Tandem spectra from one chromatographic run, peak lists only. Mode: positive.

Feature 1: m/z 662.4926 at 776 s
660.5218 33
659.5132 31
643.5874 23
621.4261 45
608.3849 18
607.3803 42
563.3767 36
553.3535 29
551.3262 100
505.3313 42
495.2844 23
452.8257 18
448.3097 19
447.2969 18
389.2468 43
379.2603 20
362.9258 21
351.2200 22
329.1921 22
327.2265 27
325.2041 20
311.2911 79
310.2878 65
309.2790 68
291.2144 18
269.2549 19
255.1561 21
233.1717 47
215.1602 35
197.1111 22
183.2095 18
175.1331 78
169.1233 19
157.1041 19
117.0884 25
108.0858 27

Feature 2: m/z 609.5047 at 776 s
609.5039 100
607.6032 1
607.5149 6
607.4553 2
607.4008 2
607.2928 3
541.4701 2
487.3290 2
474.2451 2
467.3095 2
437.7831 2
355.2608 2
337.1107 2
327.1938 2
311.2061 2
308.2554 2
296.2188 2
296.1972 2
295.2036 21
287.1142 2
285.1697 2
283.2652 2
272.1315 1
271.2457 1
269.8433 2
267.1520 1
256.2360 3
243.9405 2
238.9534 2
200.9514 2
175.1517 2
173.1238 1
160.1313 2
141.0932 2
121.0799 2
109.1027 2

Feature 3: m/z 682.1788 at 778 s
680.4669 15
679.5359 17
679.4548 39
677.4381 12
665.4561 12
664.4554 56
663.4531 93
621.4136 32
608.3937 25
607.3929 36
563.3743 39
551.3267 12
506.3331 12
505.3316 57
448.2993 12
447.2917 63
438.2822 12
425.3174 15
409.2669 15
389.2509 44
380.2448 12
366.1382 27
365.1340 100
349.2609 13
337.1044 37
331.2121 14
291.2155 33
273.1859 28
244.1638 16
233.1736 76
215.1444 14
186.1233 43
175.1329 70
157.1209 34
117.0898 55
115.0753 23

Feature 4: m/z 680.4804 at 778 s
678.5648 7
677.5450 8
677.4462 9
664.4531 11
663.4594 26
641.4460 7
622.4152 14
621.4172 39
608.3970 35
607.3901 41
564.3810 13
563.3774 29
561.3701 8
552.3328 25
551.3250 45
506.3348 18
505.3348 40
496.2732 16
495.2661 34
447.2944 40
439.1986 9
389.2446 34
380.2484 10
366.1349 26
365.1353 100
342.2151 8
337.1048 48
331.2126 14
291.2125 17
233.1748 30
175.1338 33
157.1215 9
117.0918 29
115.0762 8
99.0827 12
87.0450 9

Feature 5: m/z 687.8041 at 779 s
687.8051 40
686.1338 11
685.5320 24
685.4334 100
680.4573 12
679.4584 29
622.4198 21
621.4228 23
563.3763 23
554.3763 12
507.3398 11
506.3364 12
505.3312 15
496.3262 26
467.8092 16
467.3062 24
448.2903 26
447.2894 60
438.7837 16
438.2856 17
409.7670 13
409.2688 25
389.2473 41
380.7489 15
371.2397 12
291.2176 22
273.1863 15
244.1626 17
233.1723 29
215.1487 15
186.1250 20
175.1356 18
157.1207 15
135.1026 12
117.0926 29
115.0743 12

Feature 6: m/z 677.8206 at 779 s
675.5459 6
674.5119 8
664.4500 18
663.4445 33
621.4206 9
608.3875 8
607.3895 15
564.3767 5
551.3311 14
505.3388 11
447.2900 8
425.3039 5
389.2600 4
366.1411 22
365.1360 100
338.1093 18
337.1030 62
333.2750 4
331.2377 4
291.2164 14
281.2439 8
270.7170 4
235.1587 6
233.1731 5
227.1806 4
226.9501 6
186.1236 7
175.1366 14
159.1325 4
158.0998 5
157.1285 5
119.0852 7
117.0906 8
115.0719 7
97.0629 4
90.9771 4

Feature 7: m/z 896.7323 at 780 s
894.6888 12
894.6144 8
893.7100 21
892.8031 5
854.7426 5
779.5889 6
762.5654 5
719.5338 7
708.4123 5
612.3739 6
581.4931 6
546.9819 6
527.3804 5
525.4299 5
481.3694 6
475.3883 5
425.3249 6
414.3810 12
394.2176 6
387.2431 6
365.1356 11
362.2086 5
349.1999 7
344.2227 6
327.2924 6
319.2186 10
305.1670 6
295.1921 7
291.1935 5
284.2678 7
283.2643 100
227.1564 7
179.1856 5
137.1308 6
136.0807 8
125.0968 6

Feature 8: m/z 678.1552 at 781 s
676.5389 9
675.5427 9
675.5179 7
674.5669 5
664.4409 7
663.4514 20
621.4149 13
607.3950 8
551.3329 7
539.4404 5
534.8964 6
523.3777 6
505.3287 16
447.3076 12
445.2708 6
425.3078 12
409.2667 7
407.3135 7
366.1386 18
365.1357 100
349.2602 7
338.1068 10
337.1034 38
331.2301 7
328.7498 5
292.2155 7
291.2098 8
283.2638 6
234.1801 5
233.1736 13
189.1519 5
186.1235 6
175.1325 19
157.1232 9
117.0920 20
115.0738 7

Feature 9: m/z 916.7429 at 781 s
916.7524 24
913.7257 5
913.6626 4
856.6227 3
854.7149 4
850.6375 3
779.5666 4
699.5703 3
679.4869 3
633.5071 4
602.4707 3
545.3880 4
505.4026 3
480.3628 4
395.2809 4
357.2754 4
354.3239 4
349.2499 4
311.2818 5
310.2834 23
309.2777 100
305.2843 5
285.2191 4
259.1328 4
228.1636 3
226.9489 4
219.1739 3
209.1534 4
207.1824 3
179.1366 3
141.1214 3

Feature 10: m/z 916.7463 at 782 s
916.7421 32
914.7002 10
914.6249 5
913.7164 15
912.7323 5
797.5751 5
787.5839 5
648.5504 5
625.4606 5
582.3929 6
527.0146 4
443.3159 5
441.3663 8
403.2442 4
399.3424 7
357.2209 5
341.0440 5
335.2910 5
311.2794 5
310.2811 37
309.2761 100
309.2344 6
291.2312 5
244.1720 5
221.1643 5
200.9537 5
189.1645 8
177.1269 5
168.1106 4
163.1105 9
159.1175 6
137.0918 4
125.0639 5
123.1171 5
117.0946 4
87.0449 5

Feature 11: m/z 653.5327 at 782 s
653.5317 27
651.9769 4
651.5371 19
651.4401 4
630.9917 4
586.5145 5
515.1888 3
439.2580 4
371.2551 3
343.2209 3
339.1230 6
338.1162 22
337.1035 100
333.2441 7
327.1815 3
326.8871 3
307.2631 10
298.2773 4
275.1992 4
264.2653 3
256.2308 5
226.9495 6
167.1046 9
154.0894 6
137.1300 4
126.0667 5
109.0677 4
97.0614 5

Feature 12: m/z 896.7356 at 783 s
896.7338 50
894.7165 25
894.6653 16
893.7047 12
848.7112 7
842.6555 6
839.6358 7
793.6060 11
764.5804 6
763.5772 7
688.0897 6
540.4722 7
529.4318 8
527.4222 7
527.3619 7
509.9202 7
475.3730 7
465.3549 6
430.9153 6
429.8574 7
413.3705 10
367.0328 6
354.2772 10
315.2859 6
309.2754 7
294.9488 7
284.2544 11
283.2626 100
228.1752 9
226.9518 13
193.1237 9
193.0022 6
179.0632 7
114.1330 6
97.0302 7
89.0592 8

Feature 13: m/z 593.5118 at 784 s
593.5096 100
591.5459 8
591.4880 25
525.0060 5
310.3126 7
300.2585 6
284.8146 6
283.2818 7
283.2554 17
277.1789 8
262.2434 6
261.1889 8
252.8701 5
235.1250 6
217.0807 6
197.0640 6
191.0738 8
184.8885 5
147.0166 7
133.0849 8

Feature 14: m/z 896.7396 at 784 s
896.7388 40
894.6932 31
893.7260 19
754.5999 7
751.5757 9
693.5238 7
679.5168 7
670.5222 7
667.5302 7
618.5063 7
581.4316 9
567.4708 10
553.4232 8
525.3521 10
499.4044 13
465.3583 7
421.3474 11
395.3613 15
362.2385 7
327.2878 14
320.1400 9
309.2730 9
291.1985 12
284.2628 29
283.2602 100
261.1907 8
245.1492 8
226.9494 8
213.1634 17
199.1292 7
191.1371 8
177.1119 19
155.1438 7
123.0813 7
123.0408 8
85.0640 9

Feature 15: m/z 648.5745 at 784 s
646.5731 3
634.6123 5
613.4016 3
583.8885 4
555.8767 4
525.3349 4
496.3280 3
454.9521 4
438.7924 4
409.2713 3
395.2889 4
384.3297 3
364.2723 3
338.1040 8
337.1043 100
311.0015 3
307.0817 5
297.2665 5
284.2631 4
284.0859 4
283.2628 22
282.2738 4
256.2341 10
255.2302 32
252.1224 5
251.1346 3
207.1696 4
203.0257 3
195.1014 4
190.0191 4
165.0916 6
150.0984 4
131.0841 8
129.0594 4
99.0371 3
89.0528 5

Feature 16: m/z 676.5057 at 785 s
674.5156 10
673.5334 21
663.4521 7
621.4089 6
617.4600 6
616.4593 10
563.3808 16
505.3324 6
492.8282 5
448.2855 7
447.2872 15
438.7900 7
438.2935 7
425.3068 5
389.2776 5
378.2851 5
366.1446 10
365.1337 100
338.1037 6
337.1027 56
309.2889 7
291.2188 6
281.2502 5
279.1947 7
270.7126 6
251.1940 6
233.1712 11
215.1457 10
195.1466 5
185.0790 5
175.1319 17
159.1364 6
119.0782 7
117.0911 27
111.0995 5
101.0948 5

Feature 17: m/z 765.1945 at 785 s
765.1873 72
763.5817 60
738.4993 27
737.4974 56
680.4683 26
679.4618 64
622.4199 29
621.4137 39
612.4099 27
563.3759 28
554.3685 30
525.8469 27
525.3430 27
505.3342 25
496.3313 100
467.8099 37
467.3105 53
447.2946 53
438.7885 25
438.2820 33
409.7675 39
409.2679 76
389.2450 43
380.2435 27
302.2084 28
291.2181 27
244.1642 28
233.1705 67
215.1441 37
197.1118 26
186.1287 32
175.1301 61
159.1374 27
157.1197 43
117.0916 51
115.0756 45

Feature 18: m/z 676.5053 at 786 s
674.5501 8
674.4881 5
673.5348 14
673.4920 7
672.5272 4
663.4453 4
622.4073 5
563.3857 8
506.3313 9
505.3385 5
496.3216 4
465.3599 4
447.2870 9
425.3251 4
400.7645 4
367.2750 5
366.1419 15
365.1346 100
361.2300 11
338.1042 7
337.1034 60
310.2808 4
309.2773 7
244.1687 5
234.1716 4
233.1734 9
205.1688 3
204.1527 5
177.1612 4
176.1390 6
175.1321 16
173.1308 4
157.1220 11
139.1099 4
117.0926 8
115.0742 9

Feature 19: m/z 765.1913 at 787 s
763.5852 48
763.1947 24
761.5656 46
738.5173 36
737.5008 68
720.3302 27
679.4587 68
621.4128 36
583.8893 31
563.3799 40
554.3676 31
545.3649 23
525.8477 26
525.3434 25
506.3539 27
505.3377 87
496.3300 29
467.3054 59
447.2878 68
438.2861 83
409.7689 41
409.2611 90
389.2501 27
380.2479 29
371.2393 35
306.2035 37
273.1824 44
264.1738 22
233.1728 29
226.9504 23
215.1427 40
186.1237 50
175.1328 100
157.1213 40
117.0926 30
115.0767 28

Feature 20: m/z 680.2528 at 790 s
666.2094 5
662.6123 5
622.4218 9
621.4187 37
563.3749 32
561.3529 6
553.3600 5
506.3380 11
505.3330 30
465.3389 5
448.2884 5
447.2889 25
438.2841 7
407.3033 9
390.2531 6
389.2509 23
366.1419 23
365.1336 100
349.2525 6
338.1044 22
337.1022 47
331.2036 6
291.2140 8
251.1796 6
233.1748 22
232.1550 5
226.9527 5
197.1154 5
193.1392 5
175.1324 33
159.1371 10
157.1237 19
118.0928 6
117.0910 32
115.0765 9
108.0845 8

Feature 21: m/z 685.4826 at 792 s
680.4641 26
679.4593 56
622.4196 18
621.4196 69
564.3837 22
563.3759 81
525.8478 22
506.3331 25
505.3301 76
496.8344 19
496.3280 23
467.3123 21
465.3419 19
448.3017 18
447.2909 100
438.2864 36
429.2796 18
409.7669 25
409.2643 24
389.2538 60
380.2396 41
349.2549 24
331.2084 30
313.1935 25
302.2030 27
291.2176 34
273.1860 38
244.1664 33
233.1742 85
215.1413 18
197.1134 21
195.1470 24
186.1225 64
175.1330 87
157.1209 52
117.0911 79

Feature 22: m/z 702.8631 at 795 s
686.9843 8
678.4524 5
656.3877 4
640.8375 4
615.2354 6
590.5815 4
581.2073 4
576.4848 4
566.8822 5
491.2813 3
431.9315 3
365.1294 10
363.9242 4
362.9209 21
354.8900 3
337.1073 3
336.9441 3
307.2580 4
305.8698 3
294.9398 15
292.0059 4
282.9954 3
265.1685 5
252.8699 5
246.0065 3
231.1609 3
227.9646 4
226.9489 100
226.8681 5
184.0755 15
159.0078 3
158.9628 22
156.0100 3
117.0881 4
90.9760 20
89.0502 5

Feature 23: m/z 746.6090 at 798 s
744.5812 7
668.8372 4
606.5317 4
605.5280 10
603.5568 4
603.0546 5
569.3102 4
550.7657 5
496.8299 6
445.2386 5
407.1896 4
397.3913 4
380.3462 4
367.2685 5
361.1570 4
356.9057 4
337.0812 4
306.8956 4
283.1684 4
254.1525 5
237.1387 7
233.0462 4
228.9553 4
226.9496 14
199.0902 4
185.0735 13
184.0723 100
177.1107 19
175.1313 5
161.1275 4
146.0911 4
133.0833 19
131.0755 4
95.0866 5
89.0609 7
87.0458 5

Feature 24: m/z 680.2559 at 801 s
596.4262 4
583.5646 5
563.3860 3
538.5762 4
537.5095 5
512.1015 5
500.8521 4
498.9470 4
498.2764 5
493.2671 4
465.3359 4
447.3040 6
447.2552 5
430.2310 5
416.8190 5
378.0317 4
368.9159 4
367.1326 3
366.1368 19
365.1322 100
340.1150 4
338.1065 7
337.1055 32
300.9527 4
291.2146 4
278.1711 6
262.2460 4
232.8859 4
191.1339 3
177.1221 4
157.1216 7
133.0812 4
117.0919 5
115.0793 4
90.1051 6
88.0491 4

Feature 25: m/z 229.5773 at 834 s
227.9420 12
226.8628 8
223.8885 7
219.0080 8
215.0202 15
213.9362 7
199.8683 12
198.0189 8
195.1330 7
194.9955 11
192.8834 9
190.9541 11
184.9199 5
166.9558 5
164.8967 5
160.9952 8
150.0610 16
149.9860 7
149.0613 82
148.9783 6
140.9933 9
136.9179 8
134.0117 7
132.9213 5
131.9742 15
112.9087 8
111.9657 8
110.0365 10
108.0477 6
106.0376 17
105.0335 100

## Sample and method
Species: Homo sapiens
Acquired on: maXis
Study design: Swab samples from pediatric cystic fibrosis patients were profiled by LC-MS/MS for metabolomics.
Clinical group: pediatric cystic fibrosis
Method: maXis LC-MS/MS
Study: Pediatric CF samples
